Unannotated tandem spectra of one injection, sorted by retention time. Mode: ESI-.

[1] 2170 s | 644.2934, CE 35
strong (>30%): 626.399 625.614
medium (5-30%): 627.350 608.353 496.363 514.450
weak (<5%): 609.381 512.372 494.262 614.396

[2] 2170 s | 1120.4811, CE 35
strong (>30%): 1102.339
medium (5-30%): 1058.450 1084.450
weak (<5%): 1040.395 1060.415

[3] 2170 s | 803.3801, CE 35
strong (>30%): 785.492 741.477 555.400
medium (5-30%): 759.459 684.328 702.483 767.444 784.704 723.452 537.312

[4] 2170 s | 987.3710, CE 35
strong (>30%): 969.324
weak (<5%): 650.279 553.219 951.402

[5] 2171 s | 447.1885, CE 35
strong (>30%): 412.221 429.193 430.255 332.206
medium (5-30%): 318.196
weak (<5%): 261.213 185.094 315.136

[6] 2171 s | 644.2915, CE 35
strong (>30%): 626.392 625.558
medium (5-30%): 627.350 608.342
weak (<5%): 496.430 514.408 609.342 512.364 494.329 634.779

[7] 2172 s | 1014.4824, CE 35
strong (>30%): 714.441
medium (5-30%): 996.422 997.562 486.301 503.497 600.339 811.401 583.318
weak (<5%): 697.404 469.338

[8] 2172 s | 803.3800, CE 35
strong (>30%): 785.424 741.447 555.392
medium (5-30%): 759.625 702.382 684.439 784.627 758.951 723.383 587.393

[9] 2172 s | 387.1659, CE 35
strong (>30%): 163.142 369.342 357.277
weak (<5%): 343.286 256.182 225.218 342.269 209.257 206.903 113.034

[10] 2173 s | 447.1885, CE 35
strong (>30%): 412.238 429.255 332.219 430.234
weak (<5%): 318.247 261.138 185.116 428.271 315.302

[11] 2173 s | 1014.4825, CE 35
strong (>30%): 714.481
medium (5-30%): 996.511 997.531 486.368 600.440 503.433 583.353 469.252 697.344 811.318

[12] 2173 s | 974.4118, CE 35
strong (>30%): 956.353 763.455
medium (5-30%): 728.459 745.300 827.413 845.403 957.450 746.384 939.520 842.503

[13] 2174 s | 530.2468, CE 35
strong (>30%): 512.260
medium (5-30%): 494.320 486.424 309.297
weak (<5%): 485.361 468.440

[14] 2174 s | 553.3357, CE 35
strong (>30%): 242.094 195.074 535.348 211.154 224.132 508.213 509.444
medium (5-30%): 206.179 534.366 536.357

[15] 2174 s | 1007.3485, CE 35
strong (>30%): 962.572 989.461 861.308 483.264 988.429 963.704
medium (5-30%): 877.090 918.536 769.377 885.350

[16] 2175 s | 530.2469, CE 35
strong (>30%): 512.401
medium (5-30%): 494.333 511.729 486.458 309.242
weak (<5%): 485.450 468.518

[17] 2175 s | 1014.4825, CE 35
strong (>30%): 714.504
medium (5-30%): 996.408 997.518 486.386 600.313 503.406 811.436 583.485
weak (<5%): 697.451 469.341

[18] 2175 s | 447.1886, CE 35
strong (>30%): 412.236 429.198 430.248 332.315
weak (<5%): 261.229 185.109 318.259 315.191 200.115

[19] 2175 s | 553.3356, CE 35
strong (>30%): 242.117 535.306 195.129 509.442 211.212 224.094
medium (5-30%): 508.356 206.068 507.559 341.319

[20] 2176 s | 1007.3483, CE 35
strong (>30%): 861.288 962.541 989.369 988.514 483.173
medium (5-30%): 963.499 337.094 769.192 727.207 641.492

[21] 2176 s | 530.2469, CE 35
strong (>30%): 512.287
medium (5-30%): 494.278 486.442
weak (<5%): 309.174 485.407

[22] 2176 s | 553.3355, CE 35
strong (>30%): 242.082 535.385 195.150 211.163 508.263 509.424 224.031
medium (5-30%): 206.083 341.261 534.416

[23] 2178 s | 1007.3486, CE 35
strong (>30%): 861.236 962.704 989.468 988.581 483.253
medium (5-30%): 963.654 843.409 976.925 987.026 676.542

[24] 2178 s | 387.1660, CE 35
strong (>30%): 163.046
medium (5-30%): 357.264 369.210 225.176
weak (<5%): 368.328 343.366 209.198 342.377

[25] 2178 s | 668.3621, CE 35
strong (>30%): 553.428
medium (5-30%): 238.166 650.452 353.282 509.331 624.442 256.227
weak (<5%): 242.208 382.469 649.512

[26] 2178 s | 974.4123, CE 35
strong (>30%): 956.477 763.421
medium (5-30%): 745.353 955.557 728.411 845.328 827.477 957.490 938.559 746.452

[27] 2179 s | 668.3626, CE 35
strong (>30%): 553.379
medium (5-30%): 238.083 650.393 509.288 353.291 649.439
weak (<5%): 256.223 242.093 624.446 314.384

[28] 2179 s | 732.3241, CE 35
strong (>30%): 688.466 670.325
medium (5-30%): 714.399 713.542 687.578 617.506 573.306 653.315
weak (<5%): 626.362 671.372

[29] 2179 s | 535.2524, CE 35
strong (>30%): 505.291 390.286 420.223 517.329 402.232
medium (5-30%): 487.321 258.081 388.174 259.203 384.199

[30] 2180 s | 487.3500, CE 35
strong (>30%): 358.305 469.290
medium (5-30%): 470.355 357.260 443.425 340.257 341.161 457.532 372.106
weak (<5%): 324.078

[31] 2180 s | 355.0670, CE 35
strong (>30%): 190.981 227.100 224.046 209.121
medium (5-30%): 337.098 130.054 265.118 228.177 269.211
weak (<5%): 310.261

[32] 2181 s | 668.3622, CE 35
strong (>30%): 553.354
medium (5-30%): 238.089 353.220 650.435 509.389
weak (<5%): 242.128 256.173

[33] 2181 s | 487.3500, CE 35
strong (>30%): 358.307 469.324 357.355
medium (5-30%): 470.278 443.256 372.207 457.344
weak (<5%): 468.674 425.251 244.304

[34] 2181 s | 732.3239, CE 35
strong (>30%): 688.301 670.342
medium (5-30%): 714.350 713.365 617.486 573.392 653.298
weak (<5%): 626.424

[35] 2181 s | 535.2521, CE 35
strong (>30%): 505.320 390.231 420.243 517.267 402.255
medium (5-30%): 258.107 487.294 388.173 259.234 384.273

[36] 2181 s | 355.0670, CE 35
strong (>30%): 190.949 209.016
medium (5-30%): 224.144 227.189 337.080
weak (<5%): 147.013 269.124 130.060 183.162 310.110

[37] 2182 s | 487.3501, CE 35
strong (>30%): 358.398 469.408
medium (5-30%): 470.374 443.410 341.280 356.737 340.336 457.313 451.533 381.289

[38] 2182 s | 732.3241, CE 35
strong (>30%): 688.318 670.347
medium (5-30%): 714.334 713.396 617.485 573.325 653.354
weak (<5%): 626.301 697.446 671.390

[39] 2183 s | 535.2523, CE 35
strong (>30%): 505.302 390.288 420.352 517.281 402.350
medium (5-30%): 258.148 388.206 487.336 259.243 516.525

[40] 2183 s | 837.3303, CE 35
strong (>30%): 818.347 819.374
medium (5-30%): 792.483 243.245 431.253 793.440 806.560 800.284
weak (<5%): 801.316 827.622

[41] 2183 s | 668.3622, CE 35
strong (>30%): 553.364
medium (5-30%): 554.359 238.113 353.194 509.387 650.440 242.142
weak (<5%): 256.125 651.401 239.187

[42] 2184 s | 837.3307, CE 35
strong (>30%): 818.419 819.370
medium (5-30%): 792.435 243.244 431.191 793.465 800.346 801.415
weak (<5%): 744.503 807.573

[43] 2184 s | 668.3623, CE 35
strong (>30%): 553.372 554.359
medium (5-30%): 238.100 353.215 509.429 650.376 256.120
weak (<5%): 651.464 242.134 239.176

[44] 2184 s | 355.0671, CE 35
strong (>30%): 191.013 224.031 227.218 208.961
medium (5-30%): 337.106 265.203 338.156
weak (<5%): 147.080 310.338 295.087

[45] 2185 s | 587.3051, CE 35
strong (>30%): 543.354 569.376 486.423 525.416
medium (5-30%): 568.520 542.351 357.277 244.206 229.151 457.359

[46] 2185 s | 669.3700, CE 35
strong (>30%): 553.346 554.434
medium (5-30%): 238.063 353.285 509.342 650.405 256.122
weak (<5%): 242.119 651.405 239.163

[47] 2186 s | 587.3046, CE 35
strong (>30%): 543.357 569.322 525.331 486.320
medium (5-30%): 568.404 542.466 357.344 244.156 229.147
weak (<5%): 557.421

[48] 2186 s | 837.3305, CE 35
strong (>30%): 818.410 819.419 792.464
medium (5-30%): 793.483 243.264 431.154 800.412 774.502 801.434
weak (<5%): 775.561

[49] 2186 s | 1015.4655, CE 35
strong (>30%): 997.509
medium (5-30%): 714.637 715.505
weak (<5%): 583.356 486.329 697.429 998.543

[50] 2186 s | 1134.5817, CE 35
strong (>30%): 1116.512 1090.548 662.387 706.390 1072.622 1033.626
medium (5-30%): 1015.504 1098.821 1054.489 997.356

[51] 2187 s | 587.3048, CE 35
strong (>30%): 543.445 569.325 486.303 525.346
medium (5-30%): 542.617 568.323 357.334 244.157 468.151 229.133

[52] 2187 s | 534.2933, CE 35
strong (>30%): 258.158 388.166
medium (5-30%): 516.318 344.229 490.388 214.125
weak (<5%): 282.255 384.329 515.416 240.224

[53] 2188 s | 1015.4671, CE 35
strong (>30%): 997.470
weak (<5%): 697.369 714.594 583.351 998.501 486.425 715.593 996.262

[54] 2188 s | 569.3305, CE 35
strong (>30%): 525.391
weak (<5%): 315.142 468.380

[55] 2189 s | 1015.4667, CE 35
strong (>30%): 997.443
medium (5-30%): 715.505 583.334
weak (<5%): 714.394 697.439 486.264

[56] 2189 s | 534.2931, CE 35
strong (>30%): 258.112 388.231
medium (5-30%): 516.449 344.357 515.723 490.417 214.120
weak (<5%): 282.254 292.145 238.276

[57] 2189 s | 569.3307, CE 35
strong (>30%): 525.379
weak (<5%): 315.165 551.456 468.407

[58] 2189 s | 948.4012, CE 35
strong (>30%): 930.436 886.358 885.415
medium (5-30%): 903.389 904.409 929.394 653.333 868.322 617.380 842.370

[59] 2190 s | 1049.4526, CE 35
strong (>30%): 933.514 1004.519 934.664 1031.471
medium (5-30%): 1005.566 1030.574 889.549 858.518 987.399 859.545

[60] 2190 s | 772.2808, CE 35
strong (>30%): 754.334
medium (5-30%): 753.541
weak (<5%): 736.256 710.381

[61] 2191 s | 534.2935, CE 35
strong (>30%): 258.083 388.152
medium (5-30%): 516.348 344.338 490.365 214.248 238.212
weak (<5%): 282.173 240.203 292.201

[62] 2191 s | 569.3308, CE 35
strong (>30%): 525.384
weak (<5%): 468.303 551.378 315.145

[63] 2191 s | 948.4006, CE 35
strong (>30%): 930.502 886.399
medium (5-30%): 904.548 929.637 903.559 653.390 885.528 912.318 868.361 617.400

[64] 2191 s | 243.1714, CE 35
strong (>30%): 199.162 129.990
medium (5-30%): 200.140 131.030

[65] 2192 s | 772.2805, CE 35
strong (>30%): 754.269
weak (<5%): 736.169

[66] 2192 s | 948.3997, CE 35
strong (>30%): 930.449 886.366
medium (5-30%): 929.595 904.443 903.425 885.380 653.282 912.299 697.350 842.446

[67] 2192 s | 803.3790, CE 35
strong (>30%): 785.487 759.494 741.425 555.394
medium (5-30%): 702.473 684.273 784.416 537.393 723.430 767.388

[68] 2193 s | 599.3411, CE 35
strong (>30%): 555.399
medium (5-30%): 511.436 581.382
weak (<5%): 498.446 580.443

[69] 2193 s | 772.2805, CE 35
strong (>30%): 755.313 754.327
weak (<5%): 737.309 736.380 710.390

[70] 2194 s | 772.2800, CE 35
strong (>30%): 754.288
weak (<5%): 736.321

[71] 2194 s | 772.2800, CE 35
strong (>30%): 755.320 754.356
weak (<5%): 737.360

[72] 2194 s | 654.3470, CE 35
strong (>30%): 525.370 636.386
medium (5-30%): 297.214 610.481 243.140 637.508 635.679
weak (<5%): 427.487 507.413 508.480

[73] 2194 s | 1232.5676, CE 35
strong (>30%): 1214.518 1213.809
medium (5-30%): 1196.501 768.313 865.374 1215.491
weak (<5%): 1197.726 786.414 1068.582 984.341

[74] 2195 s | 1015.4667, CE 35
strong (>30%): 998.465 997.592
weak (<5%): 583.271 584.257 698.377 715.453

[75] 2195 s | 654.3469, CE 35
strong (>30%): 525.340 636.387
medium (5-30%): 297.183 637.395 243.240 610.451
weak (<5%): 427.283 508.279 507.365 635.480

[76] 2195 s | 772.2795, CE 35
strong (>30%): 755.322 754.382
weak (<5%): 737.422

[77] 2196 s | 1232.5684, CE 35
strong (>30%): 1214.520
medium (5-30%): 1196.436 1213.638 768.439
weak (<5%): 1215.554 1188.541 1169.799 1170.580

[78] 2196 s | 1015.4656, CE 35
strong (>30%): 998.483
medium (5-30%): 997.397
weak (<5%): 583.372 584.443 698.504

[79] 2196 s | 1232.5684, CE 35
strong (>30%): 1215.545 1214.494
medium (5-30%): 1197.508 768.446 1196.415
weak (<5%): 769.551 1198.285 1179.513 1172.741 524.342

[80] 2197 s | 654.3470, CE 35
strong (>30%): 525.371 636.325
medium (5-30%): 297.255 637.352 610.510 243.190
weak (<5%): 427.394 507.338 508.461

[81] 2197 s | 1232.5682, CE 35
strong (>30%): 1214.544
medium (5-30%): 1196.486 1213.738
weak (<5%): 768.474 1197.623 1152.504 1170.491

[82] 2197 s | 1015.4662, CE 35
strong (>30%): 998.473 997.493
weak (<5%): 583.394 697.395 503.489 486.386 584.330 698.475

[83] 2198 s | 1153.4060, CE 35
strong (>30%): 1007.317
medium (5-30%): 989.221 483.284 1134.442
weak (<5%): 1135.402 787.407 889.143 769.262 727.153

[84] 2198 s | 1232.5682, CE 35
strong (>30%): 1214.495 1215.486
medium (5-30%): 1196.430 1197.458
weak (<5%): 768.407 1178.478

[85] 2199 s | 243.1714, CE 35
strong (>30%): 199.135 130.001
weak (<5%): 225.221

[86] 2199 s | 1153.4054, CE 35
strong (>30%): 1007.310
medium (5-30%): 483.216 989.288
weak (<5%): 1134.412 1135.502 1093.368 769.412 829.206

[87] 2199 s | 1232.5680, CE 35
strong (>30%): 1215.538 1214.544
medium (5-30%): 1197.497 1196.454 768.433 769.556
weak (<5%): 1216.616 1184.435 1189.807 866.301

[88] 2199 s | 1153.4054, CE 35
strong (>30%): 1007.283
medium (5-30%): 1008.301 483.228 989.253
weak (<5%): 889.210 1135.535

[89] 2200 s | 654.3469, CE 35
strong (>30%): 525.411 526.454
medium (5-30%): 636.406 637.340 297.203 243.164
weak (<5%): 610.424 508.369 427.329 298.322

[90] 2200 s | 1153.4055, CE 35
strong (>30%): 1007.304
medium (5-30%): 989.203 483.205
weak (<5%): 1134.513 769.251 727.188 889.278 1135.569 1093.293

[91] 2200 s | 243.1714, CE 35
strong (>30%): 199.149 130.007
weak (<5%): 129.173 225.236

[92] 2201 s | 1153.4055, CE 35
strong (>30%): 1007.294 1008.355
medium (5-30%): 483.250 989.204
weak (<5%): 1135.479 990.229 727.210 1093.493 829.279 889.280

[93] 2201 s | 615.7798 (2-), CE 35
strong (>30%): 597.939 606.817
medium (5-30%): 597.314
weak (<5%): 571.464 584.814 668.347 588.711 329.312 589.392 575.885

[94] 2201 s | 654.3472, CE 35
strong (>30%): 525.403 526.356 636.411
medium (5-30%): 637.354 297.186 610.401 243.099 427.319 611.441
weak (<5%): 298.297

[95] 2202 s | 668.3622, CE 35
strong (>30%): 553.373
medium (5-30%): 238.066 353.297 509.471 650.418
weak (<5%): 242.126 256.132 314.318

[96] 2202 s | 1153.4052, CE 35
strong (>30%): 1007.310
medium (5-30%): 1008.430 989.321 483.259
weak (<5%): 829.236 889.301 1093.365 727.230 1135.598

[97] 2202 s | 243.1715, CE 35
strong (>30%): 199.144 129.993
weak (<5%): 225.150

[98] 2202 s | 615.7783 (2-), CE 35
strong (>30%): 597.748 606.867
medium (5-30%): 598.436 571.446
weak (<5%): 585.168 576.043 589.238 329.318 866.301 572.438

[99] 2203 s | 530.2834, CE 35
strong (>30%): 512.260
medium (5-30%): 486.368 468.358 429.445 494.264
weak (<5%): 309.224 229.109 485.334 185.061 366.335

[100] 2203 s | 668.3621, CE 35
strong (>30%): 553.449
medium (5-30%): 238.077 509.469 650.405 353.265 256.117
weak (<5%): 242.189

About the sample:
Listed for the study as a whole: food metagenome, blank sample
Acquired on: LTQ-FT (Thermo Fisher Scientific)
Sample: organism: food metagenome; food: Natto
Study: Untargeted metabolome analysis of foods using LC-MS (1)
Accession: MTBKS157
